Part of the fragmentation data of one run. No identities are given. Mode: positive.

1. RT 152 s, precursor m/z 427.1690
96.0440,7
122.0672,7
134.0696,23
135.0561,18
135.0932,8
135.1221,9
162.0882,8
166.0851,10
187.1074,10
195.0880,7
228.1362,7
231.0689,6
233.1390,6
236.1716,9
240.0982,12
247.1556,11
267.0999,7
293.1591,48
294.1695,11
296.0812,8
314.0858,6
335.0136,6
336.1668,7
340.1636,10
344.1822,7
371.1752,6
425.1879,6
427.1723,100

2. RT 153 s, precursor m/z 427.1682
86.0990,6
120.0778,12
128.1056,7
134.0686,22
147.0092,7
149.0685,6
166.0620,6
186.0395,6
215.1446,7
218.1699,7
246.1141,7
247.1540,14
253.9956,7
264.1266,10
267.1127,9
293.1594,15
293.1948,8
294.1616,7
301.1246,7
343.1634,19
353.1146,6
389.1833,5
391.1881,16
409.1545,8
409.2042,12
410.2021,8
425.2751,6
427.1687,100

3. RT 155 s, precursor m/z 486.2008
134.0719,46
135.0586,7
162.0621,7
180.0784,8
190.0950,8
209.1419,5
246.0862,6
247.1533,8
263.1141,14
274.0810,15
275.0807,5
284.0687,5
293.1623,77
294.1632,15
299.1018,5
300.0941,9
318.7660,6
327.1101,11
329.2123,5
338.0809,8
343.1522,5
395.1842,6
422.2058,6
440.2038,6
469.1906,7
484.2144,5
484.2446,6
486.2009,100

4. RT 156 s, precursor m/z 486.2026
116.0712,8
134.0699,31
145.0384,10
146.0459,10
153.0605,6
175.0813,6
180.0748,7
184.0349,7
190.0571,9
202.1174,6
220.0200,7
220.1283,7
228.0698,6
236.1022,11
237.1037,9
238.1182,8
247.1567,9
248.1529,11
259.1006,6
263.1118,14
293.1606,74
294.1681,6
327.1096,11
393.7812,6
422.1970,8
483.2273,7
484.2266,13
486.2035,100

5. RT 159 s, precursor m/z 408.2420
86.0956,14
96.0453,4
128.1080,7
132.0993,5
164.1061,19
165.1116,4
194.1176,6
196.1334,17
210.1105,10
212.1263,25
214.1475,5
230.1387,78
231.1386,11
245.1855,24
248.1499,7
258.1341,7
276.1485,7
323.1971,100
324.2003,25
353.2033,10
371.2178,94
372.2230,20
373.2226,4
389.2275,65
390.2289,11
391.2294,5
406.2029,5
408.2443,17

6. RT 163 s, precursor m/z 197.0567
94.0721,6
98.0787,7
115.0077,4
126.0424,12
131.0035,7
133.0627,4
133.0852,4
139.0480,11
142.0417,9
156.9608,4
159.0429,7
163.0277,5
168.0513,15
170.0194,8
170.0548,6
174.9715,11
197.0547,100

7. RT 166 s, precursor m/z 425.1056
102.0569,7
126.0109,38
138.0721,7
143.0253,13
144.9548,8
169.0267,8
179.0080,7
179.1057,9
183.0475,8
197.0739,35
217.0810,10
219.0726,9
240.0785,7
263.9799,7
265.1243,7
269.1472,8
271.0876,9
278.0268,9
288.1393,9
365.0730,9
377.0117,9
389.1825,7
422.9981,28
423.1293,9
423.1555,11
423.2337,14
423.2752,7
425.1102,100

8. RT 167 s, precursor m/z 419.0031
85.0267,13
145.0033,5
163.0167,6
165.0097,9
170.9939,5
198.9892,4
199.8784,5
210.0011,5
217.9885,5
218.0570,5
219.0193,8
221.0133,6
228.0089,7
231.0226,4
236.9799,6
237.1832,4
238.9740,5
239.9832,6
254.9419,5
292.9892,4
307.9971,4
318.0041,6
319.7928,4
320.0031,7
327.9792,7
416.2821,4
417.2082,5
419.0038,100

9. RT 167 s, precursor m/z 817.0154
127.0343,3
163.0152,2
221.0185,14
223.0134,3
236.9760,2
238.9833,12
239.2497,2
240.9843,6
242.9766,2
328.9844,2
344.9791,2
346.3404,2
380.9588,2
416.9973,12
417.4939,2
417.9870,8
418.4846,3
419.0020,100
420.0049,14
421.0000,97
421.9974,8
422.9980,26
423.9959,3
424.9925,3
425.1408,2
434.9703,2
472.9390,2
615.9986,5

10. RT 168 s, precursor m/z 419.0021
85.0292,7
89.0608,8
103.0374,22
127.0367,7
145.0071,9
147.0641,13
158.9950,7
163.0137,17
165.0102,6
191.0872,6
200.9867,13
201.0092,6
227.9878,7
228.9944,6
236.9774,6
237.0302,8
238.9844,28
308.9960,10
326.9820,7
328.9804,7
353.1786,6
354.1840,9
363.1635,78
364.1726,7
399.1875,13
400.1881,9
417.2230,17
419.0038,100

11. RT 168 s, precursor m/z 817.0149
85.0273,2
127.0382,2
145.0007,2
163.0159,2
221.0202,7
226.9912,2
238.9861,10
240.9808,2
242.9796,2
272.9630,3
275.7640,2
277.0118,2
326.9809,2
415.9977,3
416.9956,10
417.5043,2
417.9901,11
418.9144,2
419.0042,100
419.4850,2
420.0078,14
420.5099,3
421.0018,79
422.0060,11
422.9980,25
423.9991,3
616.0020,2
617.4955,2

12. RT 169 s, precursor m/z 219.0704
79.0210,6
104.0285,7
111.0212,7
119.0082,4
124.0263,6
126.0450,5
138.0986,9
139.0531,12
143.1096,7
155.0389,4
159.0455,13
161.0775,6
162.0645,5
165.0055,5
168.0511,12
168.1346,4
173.0934,8
174.0997,4
178.9480,7
181.0656,9
182.1520,5
183.1345,3
190.0681,14
191.0587,6
195.0134,4
200.1118,5
217.0072,6
219.0704,100

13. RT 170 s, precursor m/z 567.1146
170.0092,12
171.0189,12
195.0399,11
197.0642,12
199.0162,12
210.0852,10
211.0757,29
212.0282,16
237.1089,11
239.1080,22
240.0810,12
242.0577,11
256.0807,21
283.0998,35
299.0586,11
327.0877,100
328.0909,21
344.0560,16
371.0741,28
372.0833,21
405.1268,13
415.0681,32
435.1389,22
436.1455,16
523.1300,39
524.1351,19
565.2898,12
567.1124,61

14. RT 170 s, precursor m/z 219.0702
120.0269,6
131.0094,10
139.0528,17
140.9975,6
146.0447,9
151.0231,8
155.0477,7
159.0430,9
161.0792,5
167.7917,3
168.0555,7
168.1015,3
174.0865,7
184.0475,5
190.0611,19
195.0141,7
195.0579,5
196.0717,6
197.1019,6
213.0205,4
219.0710,100

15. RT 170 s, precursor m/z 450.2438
114.0911,63
125.0980,11
132.1008,25
148.0754,15
157.0964,19
181.0939,25
199.1034,29
203.0640,11
216.1254,39
229.0932,14
231.1324,18
234.1288,14
235.1121,11
255.1263,13
283.1291,13
288.1939,82
289.1958,22
306.1076,12
319.0625,10
330.2025,94
331.2008,23
366.2062,23
396.2150,29
414.2261,31
415.2357,13
432.2328,43
433.2311,12
450.2460,100

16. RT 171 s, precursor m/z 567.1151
141.0055,24
172.0289,22
183.0566,22
210.0851,17
211.0731,30
212.0843,59
214.0711,17
227.0666,16
239.1066,41
240.1066,18
252.0999,20
255.0647,21
256.0702,21
283.1002,33
293.0094,19
294.0100,23
295.0208,24
300.0455,17
301.0667,17
314.0769,21
325.0872,19
327.0854,100
371.0824,31
405.1347,18
415.0603,22
435.1396,20
479.1384,34
567.1155,59

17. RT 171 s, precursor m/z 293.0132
132.0865,11
135.0263,6
146.0253,5
150.1017,7
180.0791,8
199.9466,5
202.1051,6
224.0569,6
224.1350,6
228.1205,6
232.0544,6
239.0702,7
247.8010,8
249.1069,6
255.0854,8
263.1403,4
266.1661,6
271.8128,6
274.1176,5
293.0143,100

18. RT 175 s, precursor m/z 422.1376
122.0096,5
125.0075,5
129.0682,5
130.0634,17
139.0476,12
156.0806,11
167.0535,6
183.0904,47
184.0748,73
185.0883,10
185.1104,9
189.0709,7
194.0592,5
197.0746,6
211.0868,8
217.0074,6
229.0966,83
230.0952,10
231.1119,7
250.0696,5
265.1629,6
286.1265,6
293.0209,6
293.0733,8
349.1241,39
420.0479,25
420.2185,8
422.1389,100

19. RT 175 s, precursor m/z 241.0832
82.9818,6
85.8934,6
103.0406,7
117.0621,6
120.0802,7
126.0228,5
126.1553,5
133.0208,7
136.0340,10
139.0479,6
146.0389,19
147.0811,7
148.0531,11
152.0553,8
155.0500,20
159.9971,11
168.0553,13
170.1217,5
174.0705,7
181.0603,15
183.0812,9
197.0843,10
203.0789,10
212.0768,10
215.0155,7
223.0164,10
241.0831,100

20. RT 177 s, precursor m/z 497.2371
97.0667,3
140.1070,4
163.0726,4
194.0585,3
199.9889,3
210.1105,4
264.0968,4
275.0482,4
279.0642,3
279.9387,3
280.1316,3
312.0357,3
315.0967,3
351.1892,3
356.1599,3
366.6964,4
383.1912,3
409.2247,4
424.1876,4
437.2364,10
439.6575,3
453.9929,5
478.1573,3
479.2070,3
481.1863,5
495.1916,7
495.2421,100
497.2398,16

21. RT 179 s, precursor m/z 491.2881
89.0582,35
90.0657,11
103.0384,66
104.0410,12
131.0686,16
133.0844,60
134.0873,9
147.0652,25
164.1008,11
175.1003,10
177.1109,20
191.0927,20
235.1231,19
265.1644,10
268.1228,10
279.1431,20
280.1400,11
309.1853,11
324.1747,12
339.2022,9
415.2512,13
437.2325,29
443.2345,9
472.2417,9
473.2588,100
474.2626,44
475.2655,22
491.2863,21

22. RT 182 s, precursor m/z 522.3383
89.0579,44
133.0844,44
134.0861,4
135.0870,2
175.0942,5
177.1113,17
190.0441,2
221.1383,9
239.1501,2
265.1671,2
300.1449,2
309.1891,3
327.1964,3
337.2175,2
410.6845,2
415.2578,3
439.9636,2
459.2847,5
503.3061,100
504.3095,28
505.1618,3
505.3112,5
519.2523,2
520.1195,3
520.1760,2
520.2360,4
520.3329,78
522.3352,8

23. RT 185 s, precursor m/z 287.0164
86.9761,3
92.0495,13
103.0419,5
108.0432,14
109.0491,3
117.0203,3
131.0267,3
132.0126,3
139.0521,3
146.0408,6
156.0105,100
157.0161,20
158.0060,6
159.0504,6
168.0560,5
176.0449,3
186.0914,3
188.0650,3
203.0736,3
225.0929,3
228.0605,3
240.0897,3
247.0975,3
249.0927,3
264.1021,3
285.0187,16
285.1120,19
287.0137,18

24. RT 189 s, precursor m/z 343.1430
103.0807,9
124.1100,18
125.0033,15
126.0111,65
127.0141,17
130.0673,11
139.0671,9
144.0213,17
145.1011,8
150.0908,15
156.0201,17
201.0476,7
209.0560,7
222.0335,6
234.1076,8
261.0784,6
268.1185,14
278.0465,7
278.0945,8
281.1239,6
301.9909,9
307.1130,17
316.0735,7
324.6902,6
325.1298,53
326.1371,20
327.2085,8
343.1467,100

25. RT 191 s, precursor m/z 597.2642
99.0416,2
133.1019,1
183.0866,2
327.0414,1
329.1001,2
375.1857,2
381.9840,1
385.8145,2
414.4696,1
416.0771,1
462.2122,1
476.5163,1
481.2620,4
483.5925,1
489.0510,1
492.5829,1
495.2383,3
514.0759,1
539.2658,16
540.2868,2
541.2672,2
549.7192,1
551.2463,2
554.1843,1
577.2860,2
582.2849,1
594.3074,2
597.2704,100

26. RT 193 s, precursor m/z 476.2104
127.0394,6
167.0449,5
170.0573,5
184.0790,9
190.0720,9
213.0704,5
216.0771,7
232.1062,5
236.0767,6
240.0992,5
248.1400,6
254.1039,5
262.0894,29
264.0849,5
282.1308,10
288.1048,14
326.1193,5
349.1844,6
352.1445,7
380.1800,5
381.1764,19
386.1752,5
410.1774,5
431.1780,5
440.1954,13
441.2011,7
458.1948,23
476.2105,100

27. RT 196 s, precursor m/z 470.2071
119.0824,7
121.1024,7
134.0723,40
135.0708,10
135.9314,6
157.0577,8
163.0699,8
166.0353,7
167.1058,5
204.0274,5
232.1288,9
243.1635,6
247.1433,7
256.1835,6
269.1509,7
284.1046,15
293.1600,100
294.1685,6
295.1174,7
311.1176,26
312.1154,6
313.1174,11
325.1012,5
339.1211,8
423.0993,9
445.1525,9
468.1729,8
470.2090,66

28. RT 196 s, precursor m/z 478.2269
176.0586,5
190.0703,14
200.0620,5
216.0881,6
228.0855,6
236.0740,39
237.0751,6
242.0978,6
262.0876,10
286.0874,20
287.0926,6
288.1070,7
302.1235,5
326.1238,6
327.1798,5
380.1664,5
381.1719,5
382.1415,6
382.1859,26
383.1883,7
396.0399,5
398.1782,5
442.2008,24
443.2053,13
460.2142,16
461.2291,6
476.2310,15
478.2294,100

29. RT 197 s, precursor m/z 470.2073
126.0509,10
134.0711,45
135.0586,24
153.0648,8
160.0601,7
162.0642,6
190.0458,6
199.0948,7
205.1357,6
222.9785,6
228.0889,5
239.1036,6
247.1564,11
248.1489,9
276.0860,8
284.1123,19
285.1136,9
293.1627,72
295.1613,9
301.0294,6
311.1162,17
314.1362,7
317.1654,6
359.1084,5
397.8665,6
415.6997,7
467.7369,7
470.2088,100

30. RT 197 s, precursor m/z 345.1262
85.0679,8
87.0422,7
103.0345,7
111.0439,7
124.0206,7
124.0757,7
133.0840,7
140.9906,9
145.0236,10
150.0337,22
152.0585,8
168.1495,8
178.0306,100
179.0334,14
180.0307,9
188.1044,7
189.9934,7
202.0876,8
217.0222,8
221.0694,7
237.0759,7
263.1716,7
269.1124,8
301.1395,8
322.2166,11
325.1818,10
327.2130,13
345.1288,50

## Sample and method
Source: Homo sapiens
Mass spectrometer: maXis impact HD
Extract: 90% ethanol-water
Material: stool (fecal swab)
Method: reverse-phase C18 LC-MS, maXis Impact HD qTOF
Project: American Gut Phase 1 - Metabolomics
Accession: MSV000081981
